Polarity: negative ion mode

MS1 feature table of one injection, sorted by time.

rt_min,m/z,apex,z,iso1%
12.84,206.871,1.1e1,-,-
12.84,503.706,9.1e0,-,-
12.84,175.883,7.1e0,-,-
12.86,318.754,1.2e1,-,-
12.86,564.703,1.1e1,-,-
12.86,527.689,7.1e0,-,-
12.86,222.820,7.1e0,-,-
12.86,187.928,4.1e0,-,-
12.87,145.890,1.2e1,-,-
12.87,208.869,5.6e0,-,-
12.87,113.920,5.1e0,-,-
12.89,176.856,2.5e1,-,-
12.89,182.929,1.1e1,-,-
12.89,529.694,9.1e0,-,-
12.91,198.888,1.8e1,-,-
12.91,457.785,1.1e1,-,-
12.91,129.929,6.1e0,-,-
12.92,118.922,2.1e1,-,-
12.92,117.925,2.1e1,-,-
12.92,245.850,1.0e1,-,-
12.92,176.894,1.0e1,-,-
12.94,143.890,2.4e1,-,-
12.94,144.885,1.6e1,-,-
12.94,248.848,9.3e0,-,-
12.94,167.966,9.1e0,-,-
12.94,503.723,9.0e0,-,-
12.94,360.735,8.1e0,-,-
12.94,290.783,7.1e0,-,-
12.96,137.003,2.5e1,-,-
12.98,244.851,1.7e1,-,-
12.98,309.163,1.5e1,-,-
12.98,317.746,1.1e1,-,-
12.98,118.896,5.7e0,-,-
12.99,342.845,2.0e1,-,-
13.01,344.845,2.2e1,-,-
13.01,117.921,2.0e1,-,-
13.01,310.775,1.0e1,-,-
13.01,274.787,8.1e0,-,-
13.01,717.553,5.1e0,-,-
13.03,320.745,1.5e1,-,-
13.03,488.775,1.2e1,-,-
13.04,140.895,2.0e1,-,-
13.06,180.934,1.6e1,-,-
13.08,260.812,1.1e1,-,-
13.09,346.822,1.2e1,-,-
13.09,234.862,1.1e1,-,-
13.11,146.918,2.0e1,-,-
13.11,134.887,1.3e1,-,-
13.11,148.896,1.1e1,-,-
13.11,265.136,9.1e0,-,-
13.11,416.765,7.4e0,-,-
13.15,201.886,2.5e1,-,-
13.15,429.791,1.9e1,-,-
13.15,208.859,7.1e0,-,-
13.15,634.591,5.1e0,-,-
13.16,174.893,1.3e1,-,-
13.16,598.658,1.2e1,-,-
13.16,242.895,1.1e1,-,-
13.18,302.779,1.6e1,-,-
13.18,160.928,1.3e1,-,-
13.18,114.929,9.1e0,-,-
13.18,340.784,7.1e0,-,-
13.18,366.783,6.1e0,-,-
13.20,518.953,1.9e1,-,-
13.20,188.878,1.5e1,-,-
13.20,166.877,1.5e1,-,-
13.20,318.745,1.4e1,-,-
13.20,127.922,6.1e0,-,-
13.20,290.779,6.1e0,-,-
13.20,402.795,5.4e0,-,-
13.21,320.750,1.6e1,-,-
13.21,492.771,1.5e1,-,-
13.21,304.771,1.2e1,-,-
13.21,274.799,1.1e1,-,-
13.25,117.925,2.2e1,-,-
13.25,418.783,1.6e1,-,-
13.25,187.881,1.2e1,-,-
13.25,178.878,1.2e1,-,-
13.25,306.771,1.1e1,-,-
13.25,145.893,1.0e1,-,-
13.26,429.783,2.2e1,-,-
13.26,148.899,1.7e1,-,-
13.26,124.958,9.1e0,-,-
13.28,174.857,3.4e1,-,-
13.28,457.786,1.1e1,-,-
13.28,566.669,1.1e1,-,-
13.28,294.803,6.1e0,-,-
13.30,104.924,9.9e0,-,-
13.30,254.843,9.1e0,-,-
13.32,264.885,7.1e0,-,-
13.33,531.698,1.5e1,-,-
13.33,118.923,1.2e1,-,-
13.33,129.928,7.1e0,-,-
13.33,142.937,6.1e0,-,-
13.35,262.811,1.9e1,-,-
13.35,243.844,1.5e1,-,-
13.35,102.963,1.0e1,-,-
13.35,173.883,7.1e0,-,-
13.37,143.893,1.7e1,-,-
13.37,112.981,1.5e1,-,-
